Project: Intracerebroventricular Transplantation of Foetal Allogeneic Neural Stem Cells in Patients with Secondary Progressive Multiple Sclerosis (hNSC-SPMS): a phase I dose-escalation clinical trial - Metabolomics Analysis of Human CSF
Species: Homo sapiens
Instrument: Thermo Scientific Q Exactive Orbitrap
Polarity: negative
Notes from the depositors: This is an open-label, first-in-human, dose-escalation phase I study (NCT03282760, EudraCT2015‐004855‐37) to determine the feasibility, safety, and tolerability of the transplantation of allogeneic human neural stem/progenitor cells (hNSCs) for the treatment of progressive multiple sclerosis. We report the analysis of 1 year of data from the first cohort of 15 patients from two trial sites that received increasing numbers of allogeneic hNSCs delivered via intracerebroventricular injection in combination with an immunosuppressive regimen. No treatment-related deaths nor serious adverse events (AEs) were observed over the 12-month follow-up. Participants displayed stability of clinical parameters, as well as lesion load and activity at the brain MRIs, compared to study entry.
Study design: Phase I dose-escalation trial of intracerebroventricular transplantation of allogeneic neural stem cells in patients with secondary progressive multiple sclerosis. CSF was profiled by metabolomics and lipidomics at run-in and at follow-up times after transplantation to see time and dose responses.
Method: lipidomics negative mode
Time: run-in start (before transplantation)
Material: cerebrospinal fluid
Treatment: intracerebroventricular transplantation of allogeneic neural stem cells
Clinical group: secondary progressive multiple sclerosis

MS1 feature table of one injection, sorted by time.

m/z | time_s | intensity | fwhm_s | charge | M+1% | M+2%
224.1287 | 121 | 2.4e4 | 32 | - | - | -
281.0156 | 121 | 2.0e4 | 5 | - | - | -
335.0601 | 121 | 1.8e4 | 4 | - | - | -
270.2156 | 121 | 1.7e4 | 27 | - | - | -
250.1449 | 121 | 1.5e4 | 12 | - | - | -
353.2007 | 122 | 6.3e4 | 4 | - | - | -
269.1511 | 122 | 6.1e4 | 92 | - | - | -
317.0543 | 122 | 6.0e4 | 6 | - | - | -
430.0170 | 122 | 5.2e4 | 5 | - | - | -
367.2123 | 122 | 4.0e4 | 6 | - | - | -
251.1402 | 122 | 2.4e4 | 7 | - | - | -
167.0898 | 122 | 2.2e4 | 40 | - | - | -
431.0880 | 122 | 1.8e4 | 6 | - | - | -
375.1813 | 122 | 1.7e4 | 13 | - | - | -
291.2004 | 123 | 7.0e4 | 11 | 1 | 27 | -
296.5111 | 123 | 4.8e4 | 6 | - | - | -
241.1557 | 123 | 2.3e4 | 10 | - | - | -
312.4986 | 123 | 5.5e4 | 6 | - | - | -
164.0707 | 123 | 2.0e4 | 46 | - | - | -
393.9626 | 123 | 1.9e4 | 2 | - | - | -
245.1507 | 123 | 1.7e4 | 8 | - | - | -
519.2962 | 123 | 2.4e4 | 4 | - | - | -
200.1286 | 123 | 1.9e4 | 9 | - | - | -
156.0657 | 123 | 1.5e4 | 7 | - | - | -
148.0758 | 124 | 6.5e4 | 42 | - | - | -
165.1023 | 124 | 2.6e4 | 12 | - | - | -
397.2262 | 124 | 2.4e4 | 5 | - | - | -
162.0664 | 124 | 2.0e4 | 10 | - | - | -
451.0237 | 124 | 1.9e4 | 6 | - | - | -
231.1346 | 124 | 1.7e4 | 22 | - | - | -
301.0316 | 124 | 1.1e4 | 4 | - | - | -
321.2105 | 124 | 1.9e4 | 3 | - | - | -
232.1091 | 124 | 1.9e4 | 9 | - | - | -
746.1382 | 124 | 1.5e4 | 5 | - | - | -
233.1544 | 125 | 9.0e4 | 6 | 1 | 13 | -
329.0734 | 125 | 2.7e4 | 7 | - | - | -
233.1294 | 125 | 1.6e4 | 9 | - | - | -
146.0714 | 125 | 1.5e4 | 15 | - | - | -
472.0662 | 125 | 1.4e4 | 4 | - | - | -
378.9843 | 125 | 1.4e4 | 3 | - | - | -
455.0701 | 125 | 1.2e4 | 3 | - | - | -
183.1019 | 125 | 1.1e4 | 5 | - | - | -
301.1445 | 125 | 2.3e4 | 10 | - | - | -
504.0356 | 125 | 1.6e4 | 3 | - | - | -
301.1669 | 126 | 1.7e4 | 7 | - | - | -
247.1703 | 126 | 1.7e4 | 6 | - | - | -
524.1350 | 126 | 1.6e4 | 6 | - | - | -
194.1179 | 126 | 1.6e4 | 40 | - | - | -
341.2081 | 126 | 1.4e4 | 7 | - | - | -
238.1559 | 126 | 1.3e4 | 8 | - | - | -
554.3464 | 126 | 2.7e4 | 4 | - | - | -
210.1130 | 126 | 2.0e4 | 40 | - | - | -
266.1512 | 126 | 1.7e4 | 10 | - | - | -
227.1399 | 126 | 1.6e4 | 10 | - | - | -
701.3329 | 126 | 1.6e4 | 5 | - | - | -
178.0866 | 126 | 1.0e4 | 6 | - | - | -
315.0218 | 126 | 2.6e4 | 9 | - | - | -
421.2271 | 126 | 2.2e4 | 4 | - | - | -
157.0608 | 126 | 1.9e4 | 30 | - | - | -
202.1444 | 126 | 1.6e4 | 6 | - | - | -
288.1818 | 127 | 1.6e4 | 6 | - | - | -
235.1198 | 127 | 1.1e4 | 4 | - | - | -
168.0018 | 127 | 1.1e4 | 4 | - | - | -
259.1191 | 127 | 4.1e4 | 4 | - | - | -
473.2828 | 127 | 2.5e4 | 3 | - | - | -
311.0630 | 127 | 2.4e4 | 17 | - | - | -
242.1398 | 127 | 1.7e4 | 7 | - | - | -
216.1139 | 127 | 1.5e4 | 7 | - | - | -
192.0772 | 127 | 1.4e4 | 8 | - | - | -
526.2527 | 127 | 1.4e4 | 8 | - | - | -
133.0395 | 127 | 1.2e4 | 4 | - | - | -
327.0943 | 128 | 3.3e4 | 4 | - | - | -
185.0924 | 128 | 1.7e4 | 8 | - | - | -
152.0818 | 128 | 1.5e4 | 8 | - | - | -
600.1103 | 129 | 3.1e4 | 3 | 1 | 54 | -
573.0907 | 129 | 2.2e4 | 5 | - | - | -
312.4984 | 129 | 2.2e4 | 3 | - | - | -
225.1857 | 129 | 1.8e4 | 7 | - | - | -
223.1198 | 129 | 1.6e4 | 3 | - | - | -
255.1717 | 129 | 1.4e4 | 6 | - | - | -
250.1449 | 129 | 1.4e4 | 5 | - | - | -
203.0932 | 129 | 1.4e4 | 5 | - | - | -
298.2471 | 129 | 1.4e4 | 5 | - | - | -
177.0661 | 129 | 1.4e4 | 4 | - | - | -
575.0891 | 129 | 1.3e4 | 2 | - | - | -
293.1797 | 129 | 9.9e4 | 6 | 1 | 25 | -
361.0811 | 129 | 1.9e4 | 8 | - | - | -
189.1026 | 129 | 1.2e4 | 3 | - | - | -
317.9767 | 129 | 1.2e4 | 5 | - | - | -
171.0191 | 130 | 1.9e4 | 20 | - | - | -
390.3124 | 130 | 1.8e4 | 4 | - | - | -
337.2056 | 130 | 1.6e4 | 5 | - | - | -
261.1357 | 130 | 1.5e4 | 2 | - | - | -
335.9748 | 130 | 1.4e4 | 5 | - | - | -
580.3621 | 130 | 1.3e4 | 2 | - | - | -
140.0706 | 130 | 8.8e4 | 40 | - | - | -
434.9912 | 130 | 1.6e4 | 6 | - | - | -
393.1048 | 130 | 1.4e4 | 3 | - | - | -
180.1135 | 130 | 1.3e4 | 5 | - | - | -
635.0369 | 131 | 5.2e4 | 2 | - | - | -
637.0352 | 131 | 4.7e4 | 2 | - | - | -
594.1233 | 131 | 2.6e4 | 21 | 1 | 61 | -
205.0977 | 131 | 2.2e4 | 10 | - | - | -
284.1699 | 131 | 1.9e4 | 19 | - | - | -
331.0526 | 131 | 9.3e4 | 4 | - | - | -
439.0688 | 131 | 6.7e4 | 4 | 1 | 28 | 63
662.0561 | 131 | 4.5e4 | 4 | 1 | 66 | -
407.0863 | 131 | 3.7e4 | 3 | - | - | -
190.9853 | 131 | 1.8e4 | 9 | - | - | -
211.1335 | 131 | 1.7e4 | 10 | - | - | -
182.1179 | 131 | 1.2e4 | 2 | - | - | -
253.2171 | 131 | 7.4e4 | 6 | - | - | -
333.1386 | 131 | 4.4e4 | 11 | - | - | -
305.2159 | 131 | 3.1e4 | 2 | - | - | -
388.0608 | 131 | 2.7e4 | 2 | - | - | -
501.0875 | 133 | 6.4e4 | 4 | - | - | -
526.0908 | 133 | 5.8e4 | 8 | - | - | -
150.0549 | 133 | 2.1e4 | 24 | - | - | -
221.0486 | 133 | 1.1e5 | 4 | - | - | -
321.0627 | 133 | 8.8e4 | 3 | - | - | -
202.0289 | 133 | 7.4e4 | 13 | - | - | -
358.9936 | 133 | 6.6e4 | 5 | - | - | -
225.3766 | 133 | 6.5e4 | 5 | - | - | -
210.0702 | 133 | 5.1e4 | 7 | - | - | -
303.0028 | 133 | 4.7e4 | 8 | - | - | -
284.9743 | 133 | 4.3e4 | 7 | - | - | -
430.6860 | 133 | 3.9e4 | 2 | - | - | -
499.0717 | 134 | 1.0e5 | 4 | 1 | 52 | 58
261.0417 | 134 | 8.8e4 | 4 | - | - | -
242.0384 | 134 | 8.5e4 | 3 | - | - | -
223.6777 | 134 | 7.1e4 | 3 | - | - | -
355.0009 | 134 | 6.6e4 | 4 | - | - | -
299.2592 | 134 | 6.2e4 | 20 | - | - | -
527.0201 | 134 | 6.2e4 | 5 | - | - | -
235.9785 | 134 | 4.9e4 | 47 | - | - | -
377.0212 | 134 | 4.9e4 | 6 | - | - | -
597.1008 | 134 | 4.4e4 | 5 | - | - | -
185.1177 | 134 | 3.7e4 | 32 | - | - | -
222.3172 | 134 | 3.4e4 | 5 | - | - | -
282.9785 | 134 | 3.0e4 | 4 | - | - | -
213.1855 | 134 | 1.0e5 | 45 | - | - | -
148.8181 | 134 | 1.0e5 | 4 | - | - | -
463.0955 | 134 | 9.2e4 | 11 | - | - | -
595.1013 | 134 | 8.3e4 | 7 | - | - | -
146.9647 | 134 | 6.4e4 | 2 | - | - | -
242.2207 | 134 | 4.8e4 | 13 | - | - | -
389.2723 | 134 | 4.3e4 | 3 | - | - | -
200.1732 | 134 | 2.5e4 | 12 | - | - | -
154.0499 | 134 | 2.4e4 | 6 | - | - | -
199.1332 | 135 | 4.7e4 | 8 | - | - | -
192.9805 | 135 | 3.8e4 | 2 | - | - | -
375.0963 | 135 | 3.6e4 | 7 | - | - | -
169.0407 | 135 | 1.8e4 | 4 | - | - | -
596.1024 | 136 | 5.3e4 | 7 | - | - | -
447.0807 | 136 | 5.2e4 | 6 | - | - | -
473.1096 | 136 | 4.3e4 | 7 | - | - | -
407.2658 | 136 | 2.7e4 | 3 | - | - | -
143.0702 | 136 | 2.4e4 | 9 | - | - | -
374.1001 | 136 | 5.8e4 | 4 | - | - | -
212.1034 | 136 | 3.2e4 | 3 | - | - | -
333.2282 | 136 | 3.0e4 | 3 | - | - | -
215.0092 | 136 | 2.8e4 | 3 | - | - | -
391.0200 | 137 | 9.4e4 | 4 | - | - | -
166.9928 | 137 | 2.0e4 | 16 | - | - | -
144.0654 | 137 | 1.8e4 | 3 | - | - | -
493.0696 | 137 | 7.7e4 | 3 | - | - | -
279.2333 | 137 | 3.7e4 | 3 | - | - | -
490.9993 | 137 | 3.3e4 | 3 | - | - | -
220.9954 | 137 | 3.2e4 | 8 | - | - | -
473.2180 | 137 | 3.2e4 | 6 | - | - | -
344.0529 | 137 | 2.3e4 | 3 | - | - | -
169.0337 | 138 | 8.6e4 | 6 | - | - | -
377.0391 | 138 | 5.6e4 | 17 | - | - | -
179.0557 | 138 | 3.9e4 | 8 | - | - | -
203.0288 | 138 | 3.7e4 | 5 | - | - | -
225.1601 | 138 | 3.4e4 | 9 | - | - | -
392.0197 | 138 | 3.2e4 | 2 | - | - | -
155.0814 | 138 | 3.1e4 | 7 | - | - | -
241.1811 | 138 | 2.9e4 | 5 | - | - | -
239.1402 | 138 | 2.9e4 | 6 | - | - | -
154.0974 | 138 | 1.7e4 | 2 | - | - | -
247.0312 | 139 | 8.2e4 | 6 | - | - | -
147.0292 | 139 | 8.0e4 | 5 | - | - | -
207.0873 | 139 | 6.3e4 | 6 | - | - | -
135.0470 | 139 | 4.1e4 | 5 | - | - | -
213.0253 | 139 | 3.7e4 | 5 | - | - | -
214.1445 | 139 | 2.9e4 | 7 | - | - | -
265.1479 | 139 | 2.9e4 | 9 | - | - | -
164.8208 | 139 | 8.5e4 | 13 | - | - | -
432.3051 | 139 | 6.7e4 | 10 | - | - | -
179.0193 | 139 | 6.6e4 | 4 | - | - | -
153.0021 | 139 | 6.6e4 | 6 | - | - | -
281.9799 | 139 | 6.0e4 | 5 | - | - | -
280.9819 | 139 | 5.9e4 | 6 | - | - | -
195.0145 | 139 | 3.8e4 | 5 | - | - | -
225.1241 | 139 | 3.1e4 | 9 | - | - | -
152.9847 | 139 | 3.1e4 | 7 | - | - | -
297.1533 | 139 | 2.9e4 | 6 | - | - | -
158.0812 | 139 | 2.4e4 | 14 | - | - | -
205.0976 | 139 | 1.8e4 | 4 | - | - | -
193.0351 | 140 | 1.0e5 | 6 | - | - | -
508.0310 | 140 | 6.2e4 | 10 | - | - | -
504.0358 | 140 | 6.1e4 | 12 | - | - | -
211.0459 | 140 | 5.9e4 | 12 | - | - | -
151.9873 | 140 | 3.7e4 | 11 | - | - | -
136.9720 | 140 | 3.2e4 | 5 | - | - | -
1357.2511 | 140 | 3.1e4 | 3 | - | - | -
297.2437 | 140 | 8.9e4 | 26 | - | - | -
133.9847 | 140 | 5.7e4 | 9 | - | - | -
154.9463 | 140 | 5.7e4 | 6 | - | - | -
565.0179 | 140 | 4.8e4 | 12 | - | - | -
507.0141 | 140 | 4.4e4 | 7 | - | - | -
465.0933 | 140 | 4.2e4 | 12 | - | - | -
259.1190 | 140 | 4.0e4 | 6 | - | - | -
431.0871 | 140 | 3.4e4 | 6 | - | - | -
238.9690 | 140 | 3.1e4 | 8 | - | - | -
284.9742 | 140 | 2.9e4 | 4 | - | - | -
279.2328 | 140 | 2.5e4 | 5 | - | - | -
821.1156 | 141 | 1.0e5 | 4 | 1 | 58 | -
305.9638 | 141 | 9.2e4 | 3 | - | - | -
604.0873 | 141 | 8.8e4 | 4 | - | - | -
463.3278 | 141 | 8.4e4 | 3 | - | - | -
582.0485 | 141 | 8.4e4 | 3 | 1 | 54 | -
359.0474 | 141 | 8.2e4 | 8 | - | - | -
333.1385 | 141 | 8.1e4 | 3 | - | - | -
457.0643 | 141 | 7.7e4 | 7 | - | - | -
731.0666 | 141 | 7.6e4 | 6 | 1 | 68 | -
148.8206 | 141 | 7.4e4 | 5 | - | - | -
505.0178 | 141 | 7.4e4 | 6 | - | - | -
506.0155 | 141 | 7.1e4 | 8 | - | - | -
479.1086 | 141 | 6.8e4 | 6 | - | - | -
490.9988 | 141 | 6.5e4 | 7 | - | - | -
274.9719 | 141 | 6.3e4 | 4 | - | - | -
287.0446 | 141 | 5.3e4 | 7 | - | - | -
306.9613 | 141 | 4.5e4 | 4 | - | - | -
488.1087 | 141 | 4.5e4 | 9 | - | - | -
493.1244 | 141 | 4.4e4 | 13 | - | - | -
282.9778 | 141 | 4.3e4 | 5 | - | - | -
464.0966 | 141 | 3.8e4 | 11 | - | - | -
390.3119 | 141 | 3.5e4 | 8 | - | - | -
453.0921 | 141 | 3.1e4 | 7 | - | - | -
196.9936 | 141 | 2.2e4 | 4 | - | - | -
244.9974 | 142 | 8.8e4 | 5 | - | - | -
388.2852 | 142 | 8.3e4 | 6 | - | - | -
208.9755 | 142 | 8.2e4 | 10 | - | - | -
507.1393 | 142 | 8.1e4 | 6 | - | - | -
491.0902 | 142 | 6.9e4 | 5 | - | - | -
655.0683 | 142 | 4.7e4 | 9 | - | - | -
266.9625 | 142 | 3.8e4 | 8 | - | - | -
388.8655 | 142 | 3.7e4 | 5 | - | - | -
525.0780 | 142 | 3.6e4 | 3 | - | - | -
166.2624 | 142 | 2.2e4 | 7 | - | - | -
454.0693 | 142 | 8.7e4 | 10 | - | - | -
254.8064 | 142 | 4.1e4 | 2 | - | - | -
438.0251 | 142 | 3.8e4 | 6 | - | - | -
157.0861 | 142 | 3.5e4 | 26 | - | - | -
473.1094 | 143 | 5.0e4 | 4 | - | - | -
582.1046 | 143 | 4.9e4 | 7 | - | - | -
210.1129 | 143 | 2.7e4 | 10 | - | - | -
655.4217 | 144 | 6.3e4 | 2 | - | - | -
371.1204 | 144 | 5.7e4 | 2 | - | - | -
248.1405 | 144 | 4.7e4 | 10 | - | - | -
284.2676 | 144 | 4.2e4 | 54 | - | - | -
407.0859 | 144 | 5.1e4 | 6 | - | - | -
431.0175 | 145 | 7.1e4 | 7 | - | - | -
203.0291 | 145 | 5.3e4 | 12 | - | - | -
172.0970 | 145 | 3.9e4 | 9 | - | - | -
143.1067 | 145 | 3.5e4 | 12 | - | - | -
359.0120 | 145 | 1.1e5 | 6 | - | - | -
430.0175 | 145 | 1.1e5 | 4 | - | - | -
179.9042 | 145 | 7.7e4 | 6 | - | - | -
599.1303 | 145 | 7.6e4 | 6 | - | - | -
418.9591 | 145 | 6.9e4 | 12 | - | - | -
277.1841 | 145 | 5.9e4 | 3 | - | - | -
313.6562 | 145 | 5.2e4 | 4 | - | - | -
236.9770 | 145 | 5.0e4 | 76 | - | - | -
297.5809 | 145 | 4.9e4 | 4 | - | - | -
477.2491 | 146 | 8.8e4 | 18 | - | - | -
316.0577 | 146 | 8.8e4 | 3 | - | - | -
223.1447 | 146 | 8.0e4 | 5 | - | - | -
664.0541 | 146 | 6.0e4 | 4 | - | - | -
639.0346 | 146 | 5.2e4 | 4 | - | - | -
188.1287 | 146 | 4.6e4 | 12 | - | - | -
519.1029 | 146 | 4.5e4 | 5 | - | - | -
473.2821 | 146 | 4.0e4 | 4 | - | - | -
140.0705 | 147 | 1.1e5 | 18 | - | - | -
184.0973 | 147 | 4.3e4 | 17 | - | - | -
391.0196 | 147 | 6.4e4 | 4 | - | - | -
192.9806 | 147 | 6.1e4 | 12 | - | - | -
638.0348 | 147 | 5.8e4 | 5 | - | - | -
683.0928 | 147 | 5.4e4 | 4 | - | - | -
356.9968 | 147 | 5.4e4 | 7 | - | - | -
645.0648 | 147 | 4.5e4 | 3 | - | - | -
213.1492 | 147 | 4.4e4 | 3 | - | - | -
130.0398 | 147 | 2.2e4 | 5 | - | - | -
243.0602 | 148 | 9.7e4 | 24 | - | - | -
422.8504 | 148 | 3.1e4 | 3 | - | - | -
173.0244 | 148 | 4.6e4 | 5 | - | - | -
141.0658 | 148 | 3.6e4 | 5 | - | - | -
371.1206 | 148 | 3.5e4 | 4 | - | - | -
168.0658 | 148 | 2.8e4 | 5 | - | - | -
247.0441 | 149 | 5.9e4 | 4 | - | - | -
170.0816 | 149 | 2.2e4 | 3 | - | - | -
259.1188 | 150 | 7.3e4 | 4 | - | - | -
333.1383 | 150 | 6.4e4 | 4 | - | - | -
507.0486 | 150 | 4.8e4 | 4 | - | - | -
455.0485 | 150 | 4.6e4 | 5 | - | - | -
526.0906 | 150 | 7.5e4 | 2 | - | - | -
390.3128 | 150 | 5.1e4 | 5 | - | - | -
159.9746 | 150 | 4.1e4 | 15 | - | - | -
143.0451 | 151 | 8.2e4 | 7 | - | - | -
663.0557 | 151 | 6.1e4 | 7 | - | - | -
525.0411 | 151 | 5.1e4 | 4 | - | - | -
198.1129 | 151 | 4.1e4 | 23 | - | - | -
171.1130 | 151 | 3.4e4 | 14 | - | - | -
230.1396 | 151 | 1.0e5 | 96 | - | - | -
228.1599 | 151 | 7.6e4 | 13 | - | - | -
527.0199 | 151 | 5.9e4 | 5 | - | - | -
615.0742 | 151 | 5.8e4 | 3 | - | - | -
151.0865 | 151 | 4.5e4 | 3 | - | - | -
506.0507 | 152 | 6.4e4 | 15 | - | - | -
433.0286 | 153 | 1.0e5 | 16 | - | - | -
283.9945 | 153 | 9.7e4 | 11 | - | - | -
318.0372 | 153 | 9.6e4 | 8 | - | - | -
432.1233 | 153 | 8.8e4 | 8 | - | - | -
461.3878 | 155 | 1.1e5 | 6 | - | - | -
242.0385 | 155 | 8.3e4 | 19 | - | - | -
226.9869 | 155 | 8.1e4 | 11 | - | - | -
238.9566 | 155 | 7.0e4 | 12 | - | - | -
436.2063 | 155 | 6.7e4 | 17 | - | - | -
208.9759 | 155 | 6.2e4 | 9 | - | - | -
185.1541 | 155 | 7.5e4 | 112 | - | - | -
526.1101 | 155 | 7.3e4 | 8 | - | - | -
166.0465 | 155 | 6.9e4 | 7 | - | - | -
179.9042 | 156 | 1.0e5 | 17 | - | - | -
168.0401 | 156 | 9.7e4 | 7 | - | - | -
154.0862 | 156 | 8.2e4 | 17 | - | - | -
271.0130 | 156 | 8.1e4 | 19 | - | - | -
253.2169 | 157 | 1.1e5 | 9 | - | - | -
658.1576 | 157 | 1.0e5 | 7 | - | - | -
850.2226 | 157 | 8.2e4 | 9 | - | - | -
851.2196 | 158 | 1.1e5 | 4 | - | - | -
343.0369 | 158 | 6.2e4 | 9 | - | - | -
909.1878 | 159 | 8.9e4 | 5 | - | - | -
150.0662 | 159 | 8.6e4 | 5 | - | - | -
167.0437 | 159 | 7.0e4 | 6 | - | - | -
303.0029 | 159 | 6.7e4 | 3 | - | - | -
476.1331 | 159 | 5.8e4 | 7 | - | - | -
167.0815 | 159 | 5.0e4 | 14 | - | - | -
191.9831 | 159 | 5.5e4 | 4 | - | - | -
583.0277 | 160 | 6.7e4 | 4 | - | - | -
407.2653 | 160 | 8.8e4 | 17 | - | - | -
603.0582 | 160 | 6.5e4 | 4 | - | - | -
181.0974 | 161 | 7.0e4 | 13 | - | - | -
803.1057 | 162 | 1.0e5 | 7 | - | - | -
699.0760 | 162 | 1.0e5 | 4 | - | - | -
306.9613 | 162 | 6.6e4 | 4 | - | - | -
176.0822 | 162 | 2.7e4 | 5 | - | - | -
421.0479 | 163 | 1.1e5 | 12 | - | - | -
305.9638 | 163 | 9.5e4 | 12 | - | - | -
163.0866 | 163 | 5.2e4 | 12 | - | - | -
316.0577 | 164 | 6.7e4 | 12 | - | - | -
159.9476 | 164 | 4.9e4 | 11 | - | - | -
538.1316 | 165 | 9.6e4 | 8 | - | - | -
477.2490 | 165 | 9.5e4 | 11 | - | - | -
239.1630 | 165 | 6.7e4 | 4 | - | - | -
192.9806 | 165 | 5.7e4 | 8 | - | - | -
137.0263 | 165 | 4.2e4 | 11 | - | - | -
461.3924 | 166 | 9.3e4 | 7 | - | - | -
415.0927 | 166 | 9.0e4 | 8 | - | - | -
664.0547 | 167 | 1.1e5 | 7 | - | - | -
371.1207 | 167 | 9.3e4 | 13 | - | - | -
431.0183 | 167 | 7.0e4 | 7 | - | - | -
182.0815 | 168 | 6.0e4 | 15 | - | - | -
804.1082 | 168 | 6.9e4 | 11 | - | - | -
418.9608 | 168 | 6.9e4 | 3 | - | - | -
187.0090 | 168 | 5.2e4 | 16 | - | - | -
317.0551 | 168 | 4.9e4 | 7 | - | - | -
143.0450 | 169 | 6.3e4 | 12 | - | - | -
578.0567 | 170 | 1.0e5 | 5 | - | - | -
150.9877 | 170 | 9.9e4 | 5 | - | - | -
179.0557 | 170 | 9.5e4 | 27 | - | - | -
146.9648 | 170 | 9.3e4 | 18 | - | - | -
450.0609 | 170 | 7.8e4 | 5 | - | - | -
226.9867 | 171 | 7.8e4 | 10 | - | - | -
358.9933 | 171 | 5.2e4 | 5 | - | - | -
165.2611 | 172 | 1.1e5 | 2 | - | - | -
164.8185 | 172 | 4.2e4 | 5 | - | - | -
340.0013 | 173 | 9.4e4 | 7 | - | - | -
299.0810 | 173 | 6.3e4 | 25 | - | - | -
1071.2773 | 175 | 1.1e5 | 6 | - | - | -
338.9899 | 175 | 1.1e5 | 19 | - | - | -
372.0495 | 175 | 1.1e5 | 9 | - | - | -
655.0674 | 175 | 9.9e4 | 17 | - | - | -
167.0438 | 175 | 9.8e4 | 9 | - | - | -
1000.2574 | 176 | 1.1e5 | 18 | - | - | -
207.1133 | 176 | 4.9e4 | 17 | - | - | -
193.0350 | 176 | 5.1e4 | 4 | - | - | -
143.0450 | 177 | 7.7e4 | 5 | - | - | -
159.9747 | 177 | 5.1e4 | 10 | - | - | -
